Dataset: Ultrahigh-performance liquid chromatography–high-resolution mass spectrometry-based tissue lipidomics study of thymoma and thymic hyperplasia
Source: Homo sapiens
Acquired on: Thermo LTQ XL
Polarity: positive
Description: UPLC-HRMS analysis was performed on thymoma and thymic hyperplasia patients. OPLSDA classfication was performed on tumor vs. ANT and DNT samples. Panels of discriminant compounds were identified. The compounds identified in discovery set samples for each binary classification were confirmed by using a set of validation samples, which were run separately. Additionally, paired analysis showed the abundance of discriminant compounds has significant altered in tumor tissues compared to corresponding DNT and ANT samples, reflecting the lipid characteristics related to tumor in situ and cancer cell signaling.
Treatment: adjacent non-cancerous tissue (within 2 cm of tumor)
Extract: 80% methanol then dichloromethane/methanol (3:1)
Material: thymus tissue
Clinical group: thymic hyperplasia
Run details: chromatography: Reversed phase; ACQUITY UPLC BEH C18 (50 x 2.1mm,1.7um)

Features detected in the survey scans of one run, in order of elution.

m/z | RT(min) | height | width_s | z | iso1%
530.345 | 5.69 | 1.7e4 | 83 | - | -
265.195 | 5.69 | 3.4e3 | 77 | - | -
876.557 | 5.71 | 3.3e4 | 7 | 1 | 42
466.532 | 5.71 | 6.7e3 | 9 | 1 | 38
143.154 | 5.73 | 1.8e4 | 82 | - | -
721.582 | 5.75 | 6.2e3 | 8 | 1 | 42
103.122 | 5.77 | 1.1e4 | 20 | - | -
902.572 | 5.77 | 1.1e4 | 10 | 1 | 51
470.418 | 5.77 | 5.3e3 | 49 | - | -
556.563 | 5.79 | 8.4e3 | 7 | 1 | 33
519.428 | 5.79 | 2.9e3 | 8 | - | -
540.471 | 5.86 | 1.6e4 | 7 | 1 | 33
198.743 | 5.86 | 4.3e3 | 22 | - | -
540.481 | 5.88 | 1.5e4 | 12 | - | -
540.609 | 5.88 | 1.2e4 | 13 | 1 | 40
167.154 | 5.88 | 5.6e3 | 5 | - | -
640.564 | 5.88 | 5.0e3 | 13 | - | -
541.513 | 5.89 | 2.3e4 | 11 | 1 | 26
540.643 | 5.89 | 9.4e3 | 9 | 1 | 43
540.427 | 5.89 | 8.5e3 | 10 | 1 | 42
540.408 | 5.89 | 8.5e3 | 10 | 3 | 68
540.417 | 5.89 | 7.1e3 | 10 | 3 | 50
198.746 | 5.89 | 6.6e3 | 12 | - | -
541.457 | 5.89 | 5.9e3 | 9 | - | -
540.696 | 5.89 | 5.7e3 | 12 | 2 | 41
541.409 | 5.89 | 3.9e3 | 8 | - | -
541.429 | 5.89 | 3.2e3 | 9 | 3 | 116
540.287 | 5.89 | 2.9e3 | 10 | 2 | 102
273.493 | 5.91 | 6.6e3 | 5 | - | -
135.386 | 5.91 | 6.2e3 | 11 | - | -
135.260 | 5.91 | 5.0e3 | 9 | - | -
794.984 | 5.91 | 4.6e3 | 13 | - | -
540.848 | 5.91 | 3.6e3 | 7 | - | -
540.973 | 5.91 | 3.5e3 | 8 | - | -
540.903 | 5.91 | 3.3e3 | 11 | - | -
584.539 | 5.91 | 3.1e3 | 15 | - | -
541.551 | 5.93 | 2.6e4 | 12 | 1 | 18
832.581 | 5.93 | 1.1e4 | 14 | 1 | 46
764.518 | 5.93 | 9.5e3 | 11 | 1 | 41
541.588 | 5.93 | 6.9e3 | 10 | - | -
